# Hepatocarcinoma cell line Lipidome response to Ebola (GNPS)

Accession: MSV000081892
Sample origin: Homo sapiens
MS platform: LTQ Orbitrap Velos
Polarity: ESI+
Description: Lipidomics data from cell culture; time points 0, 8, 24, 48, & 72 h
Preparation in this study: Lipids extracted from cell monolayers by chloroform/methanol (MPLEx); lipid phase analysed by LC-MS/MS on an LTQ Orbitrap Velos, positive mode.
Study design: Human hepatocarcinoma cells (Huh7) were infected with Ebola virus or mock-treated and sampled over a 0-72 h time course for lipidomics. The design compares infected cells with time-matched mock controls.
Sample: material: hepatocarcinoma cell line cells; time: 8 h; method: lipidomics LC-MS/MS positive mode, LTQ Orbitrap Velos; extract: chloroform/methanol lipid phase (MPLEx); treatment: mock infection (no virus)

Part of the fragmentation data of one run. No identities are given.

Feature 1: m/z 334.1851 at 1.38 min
317.2032	999
316.2878	609
113.1349	320
171.2038	293
169.1300	267
101.1013	246
149.1578	241
115.0735	223
109.1097	209
167.1362	184
299.2042	170
99.1190	164
157.1162	162
274.3123	105

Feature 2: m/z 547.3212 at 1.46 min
529.2195	999
417.3133	531
530.3660	435
449.1938	210
459.3003	206
487.3008	200
512.3652	186
311.3416	169
473.2636	133
489.4112	125
470.4542	120
401.0695	119
471.4649	116
361.2372	115

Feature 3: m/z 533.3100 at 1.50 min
515.2413	999
524.7966	943
403.2149	494
516.3812	460
498.2636	336
473.2394	320
475.2439	213
459.2856	212
435.0318	208
445.2843	205
457.3114	173
343.2096	160
345.2089	149
527.6752	127

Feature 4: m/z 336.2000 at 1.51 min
318.2455	999
319.2358	436
222.2405	247
276.2884	237
300.3736	146
99.1206	144
115.1470	140
278.2116	109
101.0925	99
113.0442	98
123.0852	94
285.2693	91
248.2211	91
164.1888	82

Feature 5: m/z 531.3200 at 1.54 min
514.2723	999
513.3483	998
401.2461	510
443.2840	331
473.3734	326
343.2108	247
495.2450	246
487.3930	234
496.4097	234
455.2423	227
471.1384	224
311.0411	214
433.1837	205
327.2211	185

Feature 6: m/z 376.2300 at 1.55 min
359.1682	999
157.0632	505
341.0981	395
99.0308	330
358.3566	268
97.1311	159
299.1261	86
169.1859	81
115.0451	73
171.1611	70
113.0337	69
111.1272	63
141.1481	59
246.2125	57

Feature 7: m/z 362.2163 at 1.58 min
345.1973	999
344.2809	241
113.0409	226
97.1140	219
101.1052	155
157.1108	137
123.1574	127
115.1543	123
327.2742	97
181.1761	88
215.2241	85
343.3865	84
141.1300	77
232.1111	74

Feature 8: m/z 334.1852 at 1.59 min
317.1859	999
316.3682	723
101.1203	503
169.0889	425
97.1191	336
299.1782	319
115.1336	307
113.0819	304
109.1335	229
99.1067	217
167.1661	212
171.1821	203
157.1684	200
149.0835	189

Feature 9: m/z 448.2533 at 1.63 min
431.2401	999
318.2358	422
169.1010	288
430.3575	251
413.2244	227
109.1075	178
97.0521	171
141.1051	164
115.0364	146
113.0179	145
123.0542	139
157.1359	128
125.0351	102
429.5206	97

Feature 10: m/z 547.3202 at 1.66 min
529.3781	999
417.3148	644
530.3724	489
512.3802	320
449.1028	305
487.2794	276
489.3438	215
528.7027	211
427.2624	210
471.3212	200
501.2069	189
459.3744	173
503.3516	160
473.3188	154

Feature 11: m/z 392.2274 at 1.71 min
375.2543	999
374.3525	931
357.2938	395
99.0217	339
113.0854	333
157.1572	299
111.1042	188
123.1362	181
329.2477	151
115.1016	151
141.0821	140
262.2101	131
373.4121	117
101.0597	111

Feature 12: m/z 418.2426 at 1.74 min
401.2059	999
402.2191	523
359.2792	197
361.2653	148
383.4123	145
331.3587	142
373.3305	126
375.1878	109
123.0907	101
319.1964	96
299.2321	90
99.0894	70
384.3767	66
391.3392	66

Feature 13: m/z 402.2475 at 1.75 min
385.1299	999
386.2473	805
357.1289	210
343.2109	199
367.0724	180
283.1893	165
326.2180	160
329.2570	147
255.1724	145
271.1563	144
341.2121	130
305.1868	126
355.3712	123
368.2042	120

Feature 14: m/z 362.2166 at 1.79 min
345.2702	999
113.1394	229
99.0670	191
97.0990	186
157.1072	177
111.0728	139
101.0631	134
327.2327	131
123.1183	113
115.1514	94
302.1890	73
232.2487	73
343.3992	63
299.0215	62

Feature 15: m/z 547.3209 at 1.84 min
529.4140	999
417.2655	623
530.3469	580
528.8082	383
449.1574	340
487.1741	316
512.3430	255
489.3063	231
427.1523	229
311.3314	184
459.2921	178
471.3392	161
415.2304	153
485.5191	151

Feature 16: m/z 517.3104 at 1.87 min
499.2074	999
500.3296	695
387.2039	532
419.0349	338
397.2291	255
457.3051	193
459.2207	191
255.1662	174
482.4108	158
440.2817	149
300.2917	144
385.3512	122
195.1528	113
471.4001	109

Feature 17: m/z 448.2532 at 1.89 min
431.2254	999
318.2177	425
169.1714	319
430.2935	303
413.2617	277
99.1132	196
113.0115	170
97.0454	160
115.0664	158
141.0635	145
157.1481	138
111.0573	137
109.1329	129
123.1039	124

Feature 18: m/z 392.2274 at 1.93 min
375.1629	999
374.2565	772
113.0610	350
357.2444	347
99.1296	306
157.0469	222
262.1765	173
115.1148	163
149.0899	139
167.1241	130
373.2880	129
341.0659	121
127.1010	117
332.1161	114

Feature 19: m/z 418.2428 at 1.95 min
401.3046	999
402.2198	341
359.1942	154
373.3012	124
361.2659	109
384.2195	102
289.1706	84
400.6591	82
375.3961	80
123.0599	79
299.1902	69
331.3086	68
391.3068	67
317.2467	59

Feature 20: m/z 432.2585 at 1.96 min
416.2346	999
415.3480	885
375.1862	140
373.2717	125
398.3138	124
397.2650	122
414.2658	97
387.3624	79
321.1721	69
303.2147	69
345.2469	68
275.2676	65
99.1306	63
123.1495	59

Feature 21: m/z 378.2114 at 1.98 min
361.2611	999
360.2969	889
115.1478	878
99.1089	849
157.0982	731
248.1622	699
113.1443	472
141.0958	435
343.2056	274
125.1364	238
142.1002	238
318.3235	196
333.3751	167
227.2689	155

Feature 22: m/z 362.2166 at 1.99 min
345.2553	999
344.2422	305
99.0649	189
113.1046	177
97.0114	144
101.1190	112
327.1766	96
123.1484	94
232.2127	87
157.0426	85
299.2913	58
109.1184	54
215.0730	45
141.1396	40

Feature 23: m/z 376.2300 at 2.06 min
359.2064	999
157.1321	480
99.0855	318
341.2153	294
358.3670	263
97.1000	137
113.0751	124
125.1653	84
169.0905	83
123.1194	79
299.2200	75
111.0642	57
115.1172	56
331.2902	50

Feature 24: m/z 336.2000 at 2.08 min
318.2245	999
319.2527	594
222.2267	249
301.1654	147
115.1396	136
300.2353	135
123.1617	134
278.2586	112
290.1534	101
292.1808	95
277.1884	74
276.2376	73
159.1705	72
293.3010	72

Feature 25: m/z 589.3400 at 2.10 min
571.3654	999
459.2476	723
572.4473	552
554.3460	349
491.1046	321
513.3527	292
529.2684	292
531.3856	205
501.4143	196
545.4367	190
469.3566	155
327.2683	145
515.1581	131
399.2782	124

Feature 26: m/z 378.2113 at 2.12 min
361.1302	999
360.1894	946
114.9996	819
99.0128	685
248.1561	657
157.1546	506
97.1315	499
113.0357	495
101.1216	439
141.1372	377
343.2473	318
137.0580	302
111.1074	284
171.1568	210

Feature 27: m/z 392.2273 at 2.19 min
375.1955	999
374.2767	742
357.2163	256
99.0476	244
97.0833	169
157.1506	150
113.1049	146
373.2648	125
115.1020	113
332.2356	112
262.2179	108
111.1449	106
123.1011	98
341.2125	83

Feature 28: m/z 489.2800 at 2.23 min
471.3705	999
480.9347	789
472.4004	636
431.3918	203
401.3635	178
454.3055	164
359.3542	151
391.1450	144
443.4337	138
470.7145	138
369.2373	133
429.3564	120
477.9602	119
453.3112	98

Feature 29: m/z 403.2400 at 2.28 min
386.2474	999
385.2889	867
345.2738	145
367.1043	141
283.2611	135
357.3409	125
368.2029	106
271.1175	105
343.1920	83
305.0250	82
255.1453	77
358.3181	76
329.1368	72
273.3027	69

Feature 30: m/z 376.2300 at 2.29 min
359.1671	999
157.0636	380
341.1850	314
358.3695	311
99.0351	309
113.0612	118
299.0411	115
97.0810	114
331.0048	87
109.1421	76
169.0776	74
123.1376	71
111.0936	70
115.1311	69

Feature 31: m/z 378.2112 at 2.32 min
360.3497	999
99.0879	736
113.1219	563
248.1581	552
361.2446	518
97.0763	513
157.1157	404
111.1344	291
343.3047	272
141.1711	255
142.0546	155
155.1521	155
290.3044	150
231.1745	133

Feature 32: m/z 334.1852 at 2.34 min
317.0882	999
316.2373	904
115.1562	394
97.1303	365
171.1044	348
112.9863	277
169.0785	270
101.0981	234
109.0618	227
149.0054	180
274.2003	179
123.1361	177
298.2615	159
290.2433	144

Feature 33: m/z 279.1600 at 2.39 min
261.1940	999
205.0861	610
243.2483	190
233.1920	142
149.0814	130
221.0945	129
219.1460	111
151.0901	69
123.0645	68
203.2368	55
191.1631	55
137.1246	49
251.1878	47
237.1139	43

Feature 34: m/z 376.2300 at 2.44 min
359.1819	999
157.0620	496
99.0276	406
341.1712	356
358.2670	344
113.1183	97
169.0732	87
123.1147	82
101.0996	82
140.9722	71
111.0815	63
115.1249	62
301.1958	56
340.2872	55

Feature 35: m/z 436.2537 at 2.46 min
418.2974	999
419.2003	459
99.0462	429
417.3582	429
157.0370	376
113.0327	280
123.1030	240
97.0366	207
401.3088	197
400.3864	190
376.3347	166
380.2579	148
101.0291	148
141.0574	142

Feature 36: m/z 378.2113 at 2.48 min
360.2803	999
361.1850	845
99.0409	671
97.1114	626
115.1081	538
111.0736	450
157.1114	437
248.1590	408
113.1459	407
123.0986	289
231.1228	286
141.1122	261
101.1343	244
95.0296	205

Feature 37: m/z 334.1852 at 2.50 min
317.2441	999
316.2689	544
97.1332	385
101.1340	358
171.1776	335
169.0806	320
115.0349	280
157.0974	263
149.1156	199
109.1331	172
113.0324	171
167.1029	170
262.2081	153
298.2604	148

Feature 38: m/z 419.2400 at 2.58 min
123.0802	999
99.0437	853
113.0606	850
97.0650	735
142.0228	702
165.8292	686
193.0816	665
119.9897	659
101.0520	626
385.4195	622
377.7225	605
359.1857	588
186.9165	564
183.0949	532

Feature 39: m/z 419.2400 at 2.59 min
401.1968	999
402.2714	450
359.2254	311
383.3853	160
331.2127	134
384.2758	134
361.3223	130
123.1260	100
373.1673	93
375.2303	91
275.2789	91
319.2564	81
289.2150	80
191.1797	74

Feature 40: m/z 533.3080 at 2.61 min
515.2877	999
403.3244	613
525.0146	581
473.2326	562
516.3420	447
475.3181	334
445.3412	234
343.2722	182
419.1345	175
305.1320	166
498.3801	162
345.2084	158
433.2437	140
521.9344	140

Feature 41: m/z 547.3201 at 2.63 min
529.3207	999
530.3776	640
487.2792	609
417.3047	545
459.2693	360
489.3178	355
311.2436	294
465.1601	270
512.4276	217
303.0935	191
503.4126	187
361.2867	140
237.2254	140
415.2432	135

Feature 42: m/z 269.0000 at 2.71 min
104.9921	999
186.9954	279
186.9121	167

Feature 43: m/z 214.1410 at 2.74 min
197.1720	999
196.0478	920
153.1345	300
152.0959	216
178.2018	187
185.1200	147
127.1286	129
186.1313	114
168.1727	109
169.0948	89
82.1088	86
154.0415	83
170.0562	74
139.1718	70

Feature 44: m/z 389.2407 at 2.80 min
288.2110	999
199.1586	176
243.1264	112
357.1801	77
185.1409	62
314.1795	60
371.2208	33

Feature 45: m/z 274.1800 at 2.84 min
173.1281	999
257.0508	810
128.0434	376
156.1105	287
239.0161	189
242.1558	171
147.1059	166
231.1094	67
116.0435	35
199.1612	32

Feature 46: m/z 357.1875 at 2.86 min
339.1660	999
275.1089	356
297.2426	350
269.2237	336
340.2306	245
321.2594	231
225.1784	201
123.1244	189
227.0634	184
209.1223	144
211.1387	142
253.1791	133
197.1164	131
299.2206	130

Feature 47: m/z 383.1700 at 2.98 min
365.0808	999
253.0785	322
295.1143	305
323.1221	264
137.0333	221
123.1080	209
347.2154	167
309.2077	156
284.9707	111
337.2057	110
181.1181	109
195.0729	96
223.1385	92
179.0646	91

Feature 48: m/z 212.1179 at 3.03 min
194.2040	999
195.1792	233
154.1902	165
137.1443	131
152.0738	117
131.9930	79
167.1000	74
176.1993	71
108.0638	70
138.0848	70
170.0582	54
114.1515	50
141.1830	47
125.1047	40

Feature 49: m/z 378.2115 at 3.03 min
361.2662	999
360.2786	919
113.0436	737
157.0898	737
115.1234	588
248.1778	503
141.0805	447
231.0291	209
343.1711	208
171.1053	198
139.0986	164
155.1503	144
129.1283	129
327.3959	123

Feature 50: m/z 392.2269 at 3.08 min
337.0638	999
374.3580	389
375.2000	373
113.1230	178
357.2312	169
99.0921	119
373.4509	101
157.1647	96
97.0684	92
115.1469	71
347.4107	67
262.2119	66
123.1535	60
329.1691	55

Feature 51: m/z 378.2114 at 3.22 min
360.2358	999
361.2407	866
248.1833	780
157.0205	766
99.1258	720
97.0709	580
113.0914	453
141.1132	389
123.1132	375
343.2330	283
231.1335	220
171.0943	212
295.2242	212
101.0270	187

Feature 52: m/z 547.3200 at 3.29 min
529.2520	999
530.3277	554
417.2143	440
512.2784	281
489.2871	229
487.2542	199
459.1100	194
511.4966	167
449.0581	162
427.2264	131
503.2609	109
311.2935	104
153.0300	98
471.2506	91

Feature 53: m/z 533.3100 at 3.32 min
515.3134	999
524.9340	647
516.3856	484
403.1875	371
473.2565	313
445.3320	216
475.3278	203
497.5126	166
435.1431	163
521.9020	163
343.2538	161
457.3715	150
489.2997	134
527.5724	125

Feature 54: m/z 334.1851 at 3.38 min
317.2759	999
97.0705	397
169.1859	303
113.1499	212
171.1036	194
299.2420	190
167.0982	186
157.0232	184
139.1031	160
115.0944	149
111.1217	141
149.1735	126
109.1493	118
123.1452	106

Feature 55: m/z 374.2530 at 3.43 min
357.2094	999
146.1674	382
339.2513	168
297.1931	130
113.1302	114
99.0641	70
311.2011	64
329.2693	61
97.1257	59
187.1245	48
123.1617	47
111.1062	45
293.2019	44
153.1150	43

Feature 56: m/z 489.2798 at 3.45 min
471.2356	999
472.1834	463
480.8813	409
489.2836	269
431.2200	208
359.2550	205
401.2471	154
454.2308	125
453.4348	117
429.3734	114
443.3305	95
391.1779	84
375.2325	81
255.1927	80

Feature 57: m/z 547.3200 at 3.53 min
529.4295	999
530.4175	627
417.3381	521
449.1880	301
512.3186	274
528.7029	245
427.1530	227
487.2665	222
459.2693	205
311.3315	202
489.3837	193
503.4788	163
473.4712	158
511.4635	137

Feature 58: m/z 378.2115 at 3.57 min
360.1400	999
361.1918	425
99.1330	398
113.0874	351
157.1477	350
115.1320	344
123.1668	290
97.1341	260
248.2544	218
141.0818	215
155.0820	209
111.0259	208
101.0622	185
109.1468	137

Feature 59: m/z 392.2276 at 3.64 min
375.1816	999
374.2824	821
357.1686	357
113.1015	294
99.0476	270
157.1481	251
97.1177	232
329.1144	213
115.1094	190
332.2852	175
341.2690	173
373.3518	169
356.3874	148
149.0540	133

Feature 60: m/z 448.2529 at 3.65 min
431.2527	999
430.3448	374
318.3125	362
169.0952	330
413.2358	219
99.0496	189
113.1275	180
115.1098	165
123.1368	155
109.0762	154
141.0969	127
97.0668	121
187.1440	111
157.1562	99

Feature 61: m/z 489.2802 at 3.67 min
471.2346	999
480.8322	614
472.2642	421
359.3207	173
454.3391	164
401.1453	135
431.2762	109
429.3187	109
369.2738	108
453.3675	89
283.1239	86
443.3320	83
389.3192	79
445.2075	73

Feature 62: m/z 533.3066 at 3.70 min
515.3322	999
524.9163	614
516.3177	467
473.3036	451
403.2609	306
498.3447	296
475.3332	215
435.0975	209
457.3196	151
445.2984	146
255.0916	141
270.9823	139
514.2809	124
497.3780	117

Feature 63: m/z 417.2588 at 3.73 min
401.2082	999
383.1480	289
400.2731	210
341.1188	147
99.0874	128
157.1172	111
113.1072	78
123.1520	73
373.1410	62
141.0623	61
111.0954	59
355.3026	57
97.0815	53
358.1938	49

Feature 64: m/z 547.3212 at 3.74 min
529.3859	999
530.3162	623
417.1735	479
489.3897	240
449.1329	240
528.6921	192
487.3836	191
512.4105	182
515.3427	170
459.2714	160
511.3102	159
427.3819	120
237.1575	114
470.2755	106

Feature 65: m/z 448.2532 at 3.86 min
431.1991	999
318.2403	359
430.3809	279
413.2151	277
169.0435	250
113.0854	209
99.0267	157
115.0637	130
123.0470	125
97.0831	122
157.1415	111
371.2640	103
141.0758	100
429.3586	93

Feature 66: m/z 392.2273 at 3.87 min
374.2941	999
375.2164	980
357.2220	426
113.0668	295
157.1218	241
99.1371	241
97.0955	190
115.1367	170
329.3723	151
123.0845	151
262.3053	134
356.2870	123
332.3387	121
373.4050	119

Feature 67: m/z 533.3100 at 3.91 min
515.4001	999
524.8523	638
516.3172	554
403.3801	414
473.3802	323
514.6155	233
445.2065	211
475.2683	210
498.2862	207
343.3228	174
435.1979	156
345.2481	145
347.2875	131
477.3125	130

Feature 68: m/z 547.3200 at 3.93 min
529.3778	999
530.2938	544
417.3029	494
489.3282	250
528.5892	200
512.3512	194
487.1826	160
449.0763	153
511.3578	140
471.3507	136
532.1263	107
515.2629	94
311.3038	92
503.3902	89

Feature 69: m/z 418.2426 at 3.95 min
401.3289	999
402.2336	472
383.3285	163
359.1952	140
384.3312	140
373.3173	118
375.2050	116
361.3298	110
123.1556	105
345.4059	104
363.1457	98
331.3286	88
305.1973	71
400.4278	61

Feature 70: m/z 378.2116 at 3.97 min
360.2684	999
361.3166	857
115.0939	787
112.9495	585
157.0679	569
99.0800	524
248.1123	465
111.0664	388
343.1516	339
141.0848	319
318.2521	317
155.1902	234
170.9955	233
125.1027	160

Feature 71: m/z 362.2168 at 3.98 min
345.2001	999
344.2831	351
113.0306	209
99.1081	197
157.1418	185
97.1287	155
123.1655	101
115.0696	95
101.0888	90
181.2139	83
343.4239	77
232.2024	75
302.1983	69
287.3231	66

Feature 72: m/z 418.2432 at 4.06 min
401.2260	999
400.3286	287
383.1777	251
341.1208	141
99.0411	112
157.0917	89
97.0422	83
111.1453	60
113.0597	59
382.4349	55
355.3626	55
373.2430	54
109.1036	53
123.0676	52

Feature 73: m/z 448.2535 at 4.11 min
431.1852	999
318.1258	448
430.3175	435
413.1960	319
169.0855	313
115.0408	234
99.1094	209
157.0487	194
123.0925	171
204.1563	160
97.1347	150
381.2559	137
141.1102	137
113.0329	136

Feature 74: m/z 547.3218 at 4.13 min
529.3687	999
530.3204	611
417.1624	483
311.2473	203
487.3962	202
449.1735	200
512.2925	195
528.6606	193
489.3401	176
470.2719	166
515.3591	155
427.2572	131
501.4066	129
473.3011	124

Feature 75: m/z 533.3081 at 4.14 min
515.2743	999
516.3415	478
524.7089	454
473.1760	389
403.2499	368
435.1147	207
475.3514	157
498.3521	157
477.2897	123
522.0607	109
489.3142	101
445.3719	100
497.3072	95
413.2490	92

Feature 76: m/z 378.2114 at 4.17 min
360.3259	999
361.2723	708
99.0719	368
115.0680	365
248.1472	326
113.1365	314
101.1154	308
157.0938	284
111.1504	273
141.1735	208
359.6507	174
131.1058	152
343.2232	146
332.3532	116

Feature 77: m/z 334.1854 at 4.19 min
317.1505	999
316.1870	656
115.1423	328
97.1207	292
299.1845	284
101.0330	241
169.1155	228
113.1149	224
157.1952	214
99.1110	213
149.1379	212
109.0990	201
306.2804	130
155.1274	115

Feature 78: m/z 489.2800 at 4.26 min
471.3734	999
472.2787	697
480.8924	526
431.3645	274
453.3265	226
454.2847	210
401.4273	193
429.3452	172
359.3193	171
445.2799	152
470.2620	152
443.3969	130
391.2576	103
283.0942	93

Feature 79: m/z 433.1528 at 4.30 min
377.0952	999
335.1683	765
415.2797	418
321.0444	343
416.3023	267
279.1153	244
215.2077	137
245.0199	95
271.1780	92
223.0413	68
397.3297	56
414.3680	54
373.3294	52
159.1641	45

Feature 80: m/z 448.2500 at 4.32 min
431.1938	999
392.0783	863
430.3466	447
318.1335	381
169.0374	310
390.9915	273
413.2077	262
157.0535	204
99.0484	185
115.0162	182
123.0705	165
109.0125	158
141.0789	127
113.0320	126

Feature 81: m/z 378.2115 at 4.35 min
360.4049	999
361.3030	684
112.9971	605
248.1885	569
99.1335	526
115.0922	489
157.0297	446
141.1060	416
111.1413	376
123.0973	358
343.3135	317
101.0304	239
151.1877	158
85.0556	146

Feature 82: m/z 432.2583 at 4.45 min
415.2654	999
397.3542	150
414.4843	134
387.2810	90
302.1717	87
381.3132	79
113.1156	66
355.1730	61
123.0293	57
99.0800	57
127.1058	53
97.0730	53
111.1256	50
169.1061	42

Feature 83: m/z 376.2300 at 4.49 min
359.2152	999
157.0717	521
99.0243	340
358.2848	332
341.3397	289
340.7344	112
97.0695	108
115.0965	94
169.1240	91
141.1476	88
113.0406	84
111.0787	82
299.2081	64
123.0564	59

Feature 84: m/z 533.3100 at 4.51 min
515.3596	999
516.3322	502
524.9259	464
473.3165	364
403.2247	327
498.3580	245
475.2160	217
445.3887	176
477.3367	152
497.3951	141
471.4304	127
487.3781	121
514.4295	100
435.2365	95

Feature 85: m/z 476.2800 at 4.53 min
459.3178	999
458.4979	301
441.2379	247
346.2375	177
457.3832	142
113.0434	137
123.0697	129
157.0473	109
399.2878	94
181.0505	93
111.1445	87
215.1302	69
329.1786	62
440.4158	59

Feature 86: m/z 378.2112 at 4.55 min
360.2711	999
99.0906	663
115.0683	538
97.1333	470
361.2056	452
113.1066	426
141.1474	326
248.2129	289
142.0945	185
343.2532	178
111.1316	174
315.3481	115
98.1066	105
171.2080	101

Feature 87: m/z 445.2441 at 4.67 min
427.3254	999
428.3031	691
429.1452	276
436.9853	186
426.5175	177
399.3852	156
255.0843	133
387.3200	119
409.3629	114
347.1528	104
385.1971	102
410.3625	101
389.3352	99
325.2301	94

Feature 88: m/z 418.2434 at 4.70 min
401.2671	999
402.2521	330
301.2264	163
359.2935	163
383.2278	153
373.3880	112
331.2816	99
363.1993	91
123.1412	69
384.2162	59
375.3763	54
109.1253	50
299.1664	48
293.3273	47

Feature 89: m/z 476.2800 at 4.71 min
459.2850	999
458.4148	374
441.2259	210
346.2451	187
123.0319	140
457.2601	138
113.0110	133
157.0632	123
399.2137	102
215.1098	65
98.9937	63
416.3484	61
115.0240	59
169.1152	56

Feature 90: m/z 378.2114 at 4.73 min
360.2037	999
361.2784	753
99.1087	557
115.0981	508
123.0874	378
157.0827	350
97.1127	328
248.2049	323
113.1291	311
111.1411	293
141.0489	269
142.0796	212
95.1253	198
85.1191	176

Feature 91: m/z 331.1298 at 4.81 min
275.0862	999
175.0268	559
313.2615	415
231.0656	387
227.0409	92
314.1834	91
83.1070	87
285.1917	85
203.2379	70
181.0529	69
273.2902	67
295.2905	67
253.1288	59
289.0226	58
